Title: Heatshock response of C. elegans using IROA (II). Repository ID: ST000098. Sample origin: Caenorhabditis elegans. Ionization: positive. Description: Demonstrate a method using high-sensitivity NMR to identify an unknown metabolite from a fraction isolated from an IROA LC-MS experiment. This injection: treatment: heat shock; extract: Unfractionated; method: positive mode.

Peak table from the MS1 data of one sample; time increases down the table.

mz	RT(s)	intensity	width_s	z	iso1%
183.1381	357	5.4e5	6	-	-
581.1898	358	8.1e6	3	-	-
583.1965	358	7.0e6	3	1	42
606.2737	358	6.3e6	3	1	58
605.2703	358	5.9e6	3	-	-
301.6337	358	5.9e6	3	-	-
141.0911	358	4.9e6	4	-	-
604.2670	358	4.4e6	3	-	-
463.1559	358	3.9e6	3	-	-
462.1525	358	3.8e6	3	-	-
393.1656	358	3.7e6	4	-	-
95.0856	358	3.7e6	4	-	-
140.0545	358	3.0e6	4	-	-
394.1692	358	2.7e6	4	-	-
480.2129	358	2.6e6	3	-	-
254.0475	358	2.2e6	4	-	-
357.2358	358	1.8e6	4	-	-
181.0836	358	1.7e6	7	-	-
299.1254	358	1.5e6	3	-	-
159.1017	358	1.3e6	4	-	-
138.0915	358	1.3e6	3	-	-
146.1182	358	1.1e6	7	-	-
201.1487	358	8.4e5	4	-	-
153.0773	358	7.6e5	94	-	-
237.1486	358	7.1e5	6	-	-
258.1102	358	5.9e5	60	-	-
122.0510	359	1.5e6	6	-	-
185.1173	359	1.5e6	6	-	-
251.1755	359	1.0e6	4	-	-
255.1202	359	7.9e5	13	-	-
215.1278	359	5.3e5	10	-	-
110.5217	360	3.3e6	6	-	-
260.1856	360	6.5e5	8	-	-
323.1100	361	8.2e5	4	-	-
266.1368	361	6.5e5	10	-	-
109.0650	361	5.7e5	24	-	-
89.5067	362	6.8e6	30	-	-
81.5205	362	6.5e6	32	-	-
125.0613	362	5.8e6	5	-	-
143.0719	362	3.3e6	5	-	-
123.0545	362	1.3e6	5	-	-
124.0579	362	1.2e6	5	-	-
175.1191	362	1.2e6	79	-	-
116.1071	362	9.4e5	6	-	-
122.0998	362	8.2e5	108	-	-
199.1328	363	2.7e6	5	-	-
239.1253	363	2.2e6	5	-	-
181.1224	363	2.0e6	6	-	-
195.1227	363	6.1e5	6	-	-
214.1438	364	2.4e6	4	-	-
153.0547	364	1.8e6	7	-	-
236.1257	364	1.6e6	4	-	-
225.1096	364	1.2e6	6	-	-
184.1334	364	5.6e5	7	-	-
120.0808	366	1.5e6	8	-	-
292.6079	367	3.7e6	4	1	30
292.1063	367	2.7e6	4	-	-
304.6481	367	2.6e6	4	2	61
293.1095	367	2.6e6	4	2	43
304.1465	367	2.3e6	4	-	-
303.6450	367	1.8e6	4	-	-
325.1621	367	1.6e6	4	-	-
584.2087	367	1.3e6	4	-	-
303.1433	367	1.2e6	4	-	-
583.2057	367	1.1e6	4	-	-
608.2892	367	1.0e6	4	-	-
285.1309	367	9.7e5	4	-	-
585.2123	367	9.3e5	4	-	-
607.2859	367	8.7e5	4	-	-
606.2823	367	6.5e5	4	-	-
285.1696	367	6.3e5	4	-	-
245.1384	367	6.1e5	4	-	-
251.1853	368	5.1e6	7	1	14
271.1517	368	5.5e5	8	-	-
273.1672	369	4.1e6	7	1	11
137.1326	369	2.2e6	5	-	-
182.1905	370	1.8e6	4	-	-
171.1017	371	1.9e6	23	-	-
183.1017	371	1.8e6	7	-	-
141.0911	372	3.7e6	5	-	-
95.0856	372	2.4e6	5	-	-
259.2016	372	1.8e6	3	-	-
271.2418	372	1.4e6	3	-	-
140.0545	372	1.4e6	5	-	-
260.2050	372	1.2e6	3	-	-
270.2385	372	1.2e6	3	-	-
165.0912	372	8.7e5	10	-	-
210.1490	372	8.5e5	13	-	-
250.1414	372	7.8e5	13	-	-
181.0839	372	7.5e5	6	-	-
254.0474	372	7.3e5	5	-	-
200.0707	372	5.9e5	5	-	-
159.1018	372	5.4e5	5	-	-
155.1067	373	2.2e6	6	-	-
111.0805	373	1.8e6	19	-	-
178.0863	373	1.3e6	5	-	-
167.5574	373	1.2e6	5	-	-
137.0962	373	1.2e6	5	-	-
581.1725	373	1.1e6	5	-	-
177.1123	373	1.0e6	5	-	-
